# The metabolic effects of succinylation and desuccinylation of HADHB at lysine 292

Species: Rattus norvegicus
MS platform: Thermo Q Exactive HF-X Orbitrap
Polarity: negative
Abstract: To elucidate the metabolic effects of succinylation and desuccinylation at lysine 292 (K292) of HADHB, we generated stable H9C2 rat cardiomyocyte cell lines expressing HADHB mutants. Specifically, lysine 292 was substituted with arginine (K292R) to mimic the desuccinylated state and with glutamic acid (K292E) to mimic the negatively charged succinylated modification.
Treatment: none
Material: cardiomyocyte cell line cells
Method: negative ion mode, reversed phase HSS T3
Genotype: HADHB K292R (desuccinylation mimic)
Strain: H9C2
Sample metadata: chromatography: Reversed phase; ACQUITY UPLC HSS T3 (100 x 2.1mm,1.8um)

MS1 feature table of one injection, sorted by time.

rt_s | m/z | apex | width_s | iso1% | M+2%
487 | 142.0403 | 1.3e6 | 10 | - | -
487 | 156.0555 | 1.1e6 | 6 | - | -
487 | 146.0713 | 1.1e6 | 14 | - | -
487 | 182.0460 | 1.1e6 | 11 | - | -
487 | 266.1156 | 9.8e5 | 11 | - | -
487 | 199.0725 | 9.7e5 | 15 | - | -
487 | 223.0726 | 9.5e5 | 15 | - | -
487 | 146.0350 | 8.6e5 | 7 | - | -
487 | 224.0933 | 8.2e5 | 13 | - | -
487 | 115.0290 | 8.0e5 | 8 | - | -
487 | 264.0998 | 7.9e5 | 6 | - | -
487 | 146.0466 | 7.8e5 | 7 | - | -
487 | 187.0617 | 7.4e5 | 17 | - | -
487 | 181.0509 | 6.6e5 | 5 | - | -
487 | 279.1115 | 6.3e5 | 5 | - | -
487 | 214.0728 | 6.2e5 | 8 | - | -
487 | 185.0458 | 5.7e5 | 14 | - | -
487 | 95.0240 | 5.5e5 | 11 | - | -
487 | 158.0714 | 5.3e5 | 14 | - | -
487 | 250.0843 | 5.2e5 | 7 | - | -
487 | 240.0999 | 4.8e5 | 6 | - | -
487 | 158.0352 | 4.6e5 | 11 | - | -
487 | 222.0777 | 4.5e5 | 5 | - | -
487 | 249.0884 | 4.3e5 | 6 | - | -
487 | 195.0665 | 4.2e5 | 5 | - | -
487 | 108.0324 | 4.0e5 | 6 | - | -
487 | 87.0026 | 3.7e5 | 5 | - | -
487 | 90.0085 | 5.2e6 | 3 | - | -
487 | 186.0772 | 5.1e6 | 8 | - | -
487 | 147.0666 | 4.5e6 | 8 | 12 | -
487 | 92.0242 | 4.5e6 | 8 | - | -
487 | 159.0669 | 3.9e6 | 8 | 7 | -
487 | 213.0889 | 3.6e6 | 7 | - | -
487 | 121.0506 | 3.2e6 | 10 | - | -
487 | 134.0348 | 3.0e6 | 8 | - | -
487 | 205.0728 | 2.9e6 | 8 | - | -
487 | 225.0887 | 2.8e6 | 10 | - | -
487 | 124.0505 | 2.8e6 | 8 | - | -
487 | 163.0615 | 2.2e6 | 11 | - | -
487 | 184.0622 | 2.2e6 | 10 | - | -
